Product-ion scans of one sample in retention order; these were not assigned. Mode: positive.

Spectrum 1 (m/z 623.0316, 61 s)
m/z & abundance \\
289.9425 & 9 \\
290.9272 & 5 \\
331.9539 & 13 \\
351.9597 & 9 \\
353.9545 & 5 \\
393.9700 & 27 \\
395.9669 & 5 \\
413.9763 & 16 \\
415.9727 & 14 \\
455.9860 & 22 \\
457.9844 & 7 \\
475.9931 & 25 \\
477.9886 & 41 \\
478.9897 & 6 \\
540.0061 & 100 \\
541.0086 & 11 \\
558.0173 & 34 \\
623.0311 & 64 \\

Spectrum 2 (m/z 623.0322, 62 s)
m/z & abundance \\
287.9490 & 4 \\
289.9454 & 9 \\
329.9572 & 5 \\
331.9532 & 11 \\
351.9596 & 9 \\
393.9703 & 23 \\
413.9764 & 15 \\
415.9739 & 12 \\
455.9884 & 22 \\
457.9838 & 7 \\
475.9948 & 24 \\
477.9908 & 38 \\
478.9885 & 5 \\
540.0078 & 100 \\
541.0101 & 11 \\
558.0172 & 33 \\
559.0187 & 4 \\
623.0331 & 88 \\

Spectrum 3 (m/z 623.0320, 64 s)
m/z & abundance \\
269.9362 & 4 \\
289.9432 & 6 \\
291.9385 & 5 \\
329.9568 & 4 \\
331.9538 & 11 \\
351.9608 & 9 \\
353.9576 & 5 \\
393.9703 & 21 \\
413.9767 & 13 \\
415.9713 & 13 \\
455.9864 & 21 \\
457.9827 & 7 \\
475.9937 & 22 \\
477.9892 & 38 \\
540.0057 & 100 \\
541.0098 & 13 \\
558.0165 & 33 \\
623.0320 & 91 \\

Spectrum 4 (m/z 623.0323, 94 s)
m/z & abundance \\
287.9482 & 4 \\
289.9445 & 7 \\
331.9528 & 12 \\
351.9591 & 9 \\
353.9563 & 5 \\
373.9656 & 5 \\
393.9706 & 22 \\
413.9764 & 14 \\
415.9721 & 12 \\
455.9879 & 19 \\
457.9831 & 6 \\
475.9934 & 25 \\
477.9894 & 40 \\
478.9875 & 4 \\
540.0062 & 100 \\
541.0087 & 12 \\
558.0169 & 34 \\
623.0319 & 94 \\

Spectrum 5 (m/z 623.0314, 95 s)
m/z & abundance \\
269.9374 & 4 \\
289.9430 & 7 \\
331.9532 & 12 \\
351.9607 & 9 \\
353.9552 & 4 \\
373.9631 & 4 \\
393.9702 & 24 \\
413.9768 & 16 \\
415.9713 & 14 \\
455.9875 & 21 \\
457.9835 & 7 \\
475.9933 & 25 \\
477.9890 & 40 \\
478.9891 & 5 \\
540.0061 & 100 \\
541.0099 & 13 \\
558.0166 & 35 \\
623.0312 & 95 \\

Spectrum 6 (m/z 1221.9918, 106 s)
m/z & abundance \\
162.0485 & 8 \\
190.0543 & 6 \\
277.9395 & 6 \\
644.0024 & 12 \\
796.9935 & 4 \\
1023.7761 & 5 \\
1221.9852 & 100 \\

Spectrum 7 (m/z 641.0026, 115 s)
m/z & abundance \\
250.1538 & 23 \\
364.9845 & 22 \\
384.9169 & 27 \\
581.1003 & 26 \\
593.0709 & 26 \\
602.0206 & 100 \\
641.0119 & 22 \\

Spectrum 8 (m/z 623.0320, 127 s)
m/z & abundance \\
269.9366 & 5 \\
289.9449 & 7 \\
290.9275 & 5 \\
329.9583 & 5 \\
331.9543 & 13 \\
351.9601 & 9 \\
353.9547 & 5 \\
393.9709 & 23 \\
413.9781 & 13 \\
415.9726 & 15 \\
455.9872 & 21 \\
457.9828 & 6 \\
475.9944 & 26 \\
477.9897 & 40 \\
540.0056 & 100 \\
541.0074 & 12 \\
558.0164 & 34 \\
623.0310 & 87 \\

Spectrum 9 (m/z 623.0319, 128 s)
m/z & abundance \\
289.9431 & 7 \\
291.9379 & 5 \\
331.9539 & 13 \\
333.9470 & 5 \\
351.9592 & 9 \\
393.9702 & 26 \\
395.9652 & 5 \\
413.9765 & 14 \\
415.9722 & 15 \\
455.9873 & 21 \\
457.9848 & 6 \\
475.9935 & 25 \\
477.9885 & 41 \\
478.9869 & 6 \\
540.0058 & 100 \\
541.0081 & 13 \\
558.0171 & 35 \\
623.0319 & 97 \\

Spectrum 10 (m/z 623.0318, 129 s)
m/z & abundance \\
269.9366 & 4 \\
289.9433 & 8 \\
290.9275 & 4 \\
331.9539 & 12 \\
351.9609 & 9 \\
373.9644 & 4 \\
393.9705 & 22 \\
395.9677 & 4 \\
413.9767 & 14 \\
415.9720 & 14 \\
455.9869 & 20 \\
457.9829 & 6 \\
475.9937 & 24 \\
477.9887 & 38 \\
540.0059 & 100 \\
541.0090 & 10 \\
558.0178 & 32 \\
623.0317 & 96 \\

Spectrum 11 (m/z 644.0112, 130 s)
m/z & abundance \\
134.9969 & 5 \\
152.0668 & 6 \\
188.0255 & 5 \\
225.1155 & 5 \\
229.0765 & 5 \\
341.0847 & 5 \\
369.0426 & 5 \\
383.0169 & 7 \\
383.1432 & 7 \\
393.9786 & 5 \\
449.2787 & 5 \\
491.1860 & 6 \\
602.0197 & 11 \\
639.9890 & 8 \\
644.0061 & 100 \\

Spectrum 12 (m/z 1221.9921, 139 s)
m/z & abundance \\
175.0336 & 10 \\
325.2092 & 6 \\
439.2725 & 6 \\
623.8703 & 5 \\
644.0095 & 8 \\
1221.9987 & 100 \\

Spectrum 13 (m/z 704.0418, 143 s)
m/z & abundance \\
162.0459 & 6 \\
185.0144 & 8 \\
231.1416 & 6 \\
314.0678 & 7 \\
323.1197 & 7 \\
355.0681 & 8 \\
356.0993 & 6 \\
359.0301 & 9 \\
362.9567 & 6 \\
373.9730 & 6 \\
505.9431 & 6 \\
509.9293 & 7 \\
513.1121 & 6 \\
602.0208 & 30 \\
603.0277 & 11 \\
644.0087 & 100 \\
645.0203 & 13 \\
665.9768 & 10 \\

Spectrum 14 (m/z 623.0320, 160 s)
m/z & abundance \\
289.9435 & 7 \\
290.9269 & 5 \\
331.9540 & 13 \\
351.9605 & 9 \\
353.9559 & 5 \\
393.9708 & 23 \\
395.9671 & 5 \\
413.9763 & 13 \\
415.9725 & 14 \\
455.9873 & 21 \\
457.9836 & 7 \\
475.9933 & 22 \\
477.9893 & 35 \\
540.0057 & 100 \\
541.0078 & 10 \\
558.0170 & 31 \\
559.0181 & 5 \\
623.0317 & 85 \\

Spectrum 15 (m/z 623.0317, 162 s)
m/z & abundance \\
289.9430 & 7 \\
290.9271 & 4 \\
331.9549 & 12 \\
351.9610 & 9 \\
353.9554 & 5 \\
393.9702 & 21 \\
395.9671 & 5 \\
413.9766 & 13 \\
415.9729 & 13 \\
455.9870 & 20 \\
457.9840 & 6 \\
475.9937 & 23 \\
477.9896 & 39 \\
540.0059 & 100 \\
541.0099 & 12 \\
558.0174 & 36 \\
559.0179 & 4 \\
623.0319 & 90 \\

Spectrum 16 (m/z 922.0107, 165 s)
m/z & abundance \\
158.9082 & 3 \\
199.0125 & 4 \\
266.1140 & 3 \\
281.1284 & 4 \\
294.9260 & 3 \\
301.0727 & 3 \\
301.1403 & 11 \\
304.0277 & 3 \\
309.2109 & 3 \\
345.1482 & 3 \\
404.9830 & 3 \\
455.9214 & 3 \\
495.3283 & 3 \\
503.2406 & 3 \\
504.9453 & 3 \\
533.0825 & 3 \\
549.7244 & 3 \\
922.0107 & 100 \\

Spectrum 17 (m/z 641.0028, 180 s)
m/z & abundance \\
130.0856 & 16 \\
170.9922 & 11 \\
204.0229 & 11 \\
221.0276 & 13 \\
239.1640 & 11 \\
255.9818 & 11 \\
287.1101 & 12 \\
310.9850 & 15 \\
314.1679 & 11 \\
353.0502 & 13 \\
389.0193 & 12 \\
494.0820 & 13 \\
537.1776 & 11 \\
539.9980 & 13 \\
602.0205 & 100 \\
603.0500 & 13 \\
623.1430 & 13 \\
641.0013 & 11 \\

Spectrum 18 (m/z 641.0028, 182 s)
m/z & abundance \\
115.0494 & 12 \\
143.0910 & 21 \\
217.1335 & 13 \\
228.0131 & 18 \\
263.1035 & 15 \\
290.0106 & 14 \\
317.1885 & 17 \\
318.9956 & 13 \\
354.0126 & 12 \\
418.9249 & 12 \\
517.9995 & 16 \\
573.3357 & 13 \\
583.0316 & 13 \\
595.2831 & 12 \\
602.0255 & 100 \\
617.9567 & 12 \\
623.3459 & 15 \\
638.9680 & 12 \\

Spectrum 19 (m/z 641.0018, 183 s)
m/z & abundance \\
115.0878 & 10 \\
178.0936 & 11 \\
205.1001 & 14 \\
212.9764 & 10 \\
223.0161 & 11 \\
226.1941 & 12 \\
253.1491 & 11 \\
270.0746 & 10 \\
333.9559 & 10 \\
340.9702 & 11 \\
373.0673 & 13 \\
471.1890 & 10 \\
520.0759 & 10 \\
540.0109 & 21 \\
585.0566 & 11 \\
602.0214 & 100 \\
603.0239 & 13 \\
641.0008 & 22 \\

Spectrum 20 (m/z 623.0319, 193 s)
m/z & abundance \\
287.9479 & 5 \\
289.9417 & 7 \\
290.9284 & 4 \\
331.9543 & 12 \\
351.9602 & 9 \\
353.9555 & 5 \\
393.9703 & 24 \\
413.9769 & 14 \\
415.9725 & 13 \\
455.9886 & 21 \\
457.9830 & 7 \\
475.9948 & 24 \\
477.9891 & 41 \\
478.9896 & 4 \\
540.0063 & 100 \\
541.0102 & 12 \\
558.0170 & 35 \\
623.0319 & 94 \\

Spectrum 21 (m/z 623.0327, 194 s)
m/z & abundance \\
289.9441 & 7 \\
329.9583 & 5 \\
331.9533 & 12 \\
351.9609 & 8 \\
353.9559 & 5 \\
393.9711 & 22 \\
413.9762 & 15 \\
415.9730 & 13 \\
455.9871 & 22 \\
457.9825 & 7 \\
475.9940 & 25 \\
477.9898 & 42 \\
478.9885 & 5 \\
540.0062 & 100 \\
541.0084 & 13 \\
558.0170 & 33 \\
559.0181 & 5 \\
623.0317 & 94 \\

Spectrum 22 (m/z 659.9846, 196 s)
m/z & abundance \\
105.0685 & 4 \\
129.1057 & 4 \\
178.0166 & 4 \\
180.1440 & 4 \\
212.0575 & 4 \\
237.0740 & 6 \\
274.9926 & 5 \\
289.1166 & 4 \\
321.1443 & 4 \\
354.0747 & 4 \\
551.7097 & 5 \\
602.0217 & 6 \\
657.3668 & 100 \\
658.3700 & 35 \\

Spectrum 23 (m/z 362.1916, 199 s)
m/z & abundance \\
95.0509 & 72 \\
96.9981 & 51 \\
97.0699 & 51 \\
111.0489 & 68 \\
115.0731 & 92 \\
130.0554 & 62 \\
130.0859 & 52 \\
133.0866 & 100 \\
139.0427 & 51 \\
166.0894 & 51 \\
172.0155 & 50 \\
177.1121 & 77 \\
186.9603 & 65 \\
231.1550 & 71 \\
237.0357 & 62 \\
251.0830 & 61 \\
285.0329 & 52 \\
308.1985 & 58 \\

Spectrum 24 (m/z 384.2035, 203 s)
m/z & abundance \\
121.0075 & 22 \\
125.0886 & 28 \\
133.0848 & 41 \\
177.1145 & 29 \\
179.1111 & 26 \\
189.0091 & 21 \\
207.0558 & 26 \\
207.0961 & 28 \\
219.0162 & 21 \\
221.1438 & 55 \\
250.0617 & 22 \\
253.1217 & 33 \\
256.1374 & 21 \\
277.0981 & 23 \\
301.1339 & 25 \\
320.2385 & 23 \\
382.2054 & 30 \\
384.2073 & 100 \\

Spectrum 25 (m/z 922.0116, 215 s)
m/z & abundance \\
143.0721 & 4 \\
153.0226 & 5 \\
177.1135 & 6 \\
198.9785 & 3 \\
224.1043 & 3 \\
245.0259 & 3 \\
246.1531 & 4 \\
343.0694 & 3 \\
394.2313 & 3 \\
429.1058 & 4 \\
454.2244 & 3 \\
515.1906 & 4 \\
548.1824 & 3 \\
621.0532 & 4 \\
677.9578 & 4 \\
790.0007 & 8 \\
879.0010 & 3 \\
922.0090 & 100 \\

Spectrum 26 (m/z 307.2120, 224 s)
m/z & abundance \\
100.1197 & 7 \\
119.0858 & 8 \\
137.0078 & 10 \\
139.0805 & 7 \\
149.0941 & 8 \\
153.0037 & 9 \\
155.0191 & 20 \\
156.9969 & 9 \\
163.1198 & 10 \\
171.0145 & 100 \\
189.0388 & 10 \\
189.0935 & 7 \\
223.1121 & 17 \\
225.0464 & 7 \\
239.1178 & 11 \\
290.2151 & 7 \\
305.1325 & 9 \\
307.2153 & 10 \\

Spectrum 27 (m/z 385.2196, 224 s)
m/z & abundance \\
95.0870 & 7 \\
97.0619 & 3 \\
102.0870 & 4 \\
109.0642 & 4 \\
120.0551 & 4 \\
123.0786 & 4 \\
125.0643 & 3 \\
153.0541 & 3 \\
166.0955 & 3 \\
167.1003 & 3 \\
187.0283 & 4 \\
187.0535 & 3 \\
207.0680 & 3 \\
223.1486 & 4 \\
230.9970 & 4 \\
231.1553 & 4 \\
294.0710 & 5 \\
385.2178 & 100 \\

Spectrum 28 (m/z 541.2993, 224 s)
m/z & abundance \\
109.0707 & 3 \\
115.0782 & 2 \\
137.0943 & 2 \\
152.1181 & 2 \\
163.0237 & 2 \\
181.1218 & 2 \\
185.0967 & 3 \\
189.1101 & 2 \\
193.0101 & 2 \\
195.0673 & 3 \\
235.1301 & 2 \\
397.2393 & 2 \\
425.2063 & 2 \\
506.2256 & 2 \\
538.7953 & 3 \\
539.2426 & 2 \\
539.3288 & 2 \\
541.2978 & 100 \\

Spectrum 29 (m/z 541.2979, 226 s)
m/z & abundance \\
99.0816 & 1 \\
143.0866 & 1 \\
144.0794 & 1 \\
197.1262 & 1 \\
228.1718 & 1 \\
261.1711 & 1 \\
265.0813 & 1 \\
269.1381 & 1 \\
276.1093 & 1 \\
287.0945 & 1 \\
399.2428 & 1 \\
405.1999 & 1 \\
419.2740 & 1 \\
425.2140 & 2 \\
434.9737 & 1 \\
523.2813 & 1 \\
539.2767 & 2 \\
541.2964 & 100 \\

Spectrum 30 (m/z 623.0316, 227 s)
m/z & abundance \\
269.9370 & 4 \\
287.9476 & 5 \\
289.9430 & 7 \\
331.9533 & 11 \\
351.9601 & 9 \\
353.9553 & 5 \\
393.9704 & 23 \\
413.9758 & 14 \\
415.9725 & 15 \\
455.9878 & 22 \\
457.9813 & 6 \\
475.9928 & 21 \\
477.9890 & 42 \\
478.9893 & 4 \\
540.0064 & 100 \\
541.0098 & 11 \\
558.0164 & 32 \\
623.0323 & 87 \\

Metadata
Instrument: maXis
Method: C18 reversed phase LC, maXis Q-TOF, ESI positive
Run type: blank
Data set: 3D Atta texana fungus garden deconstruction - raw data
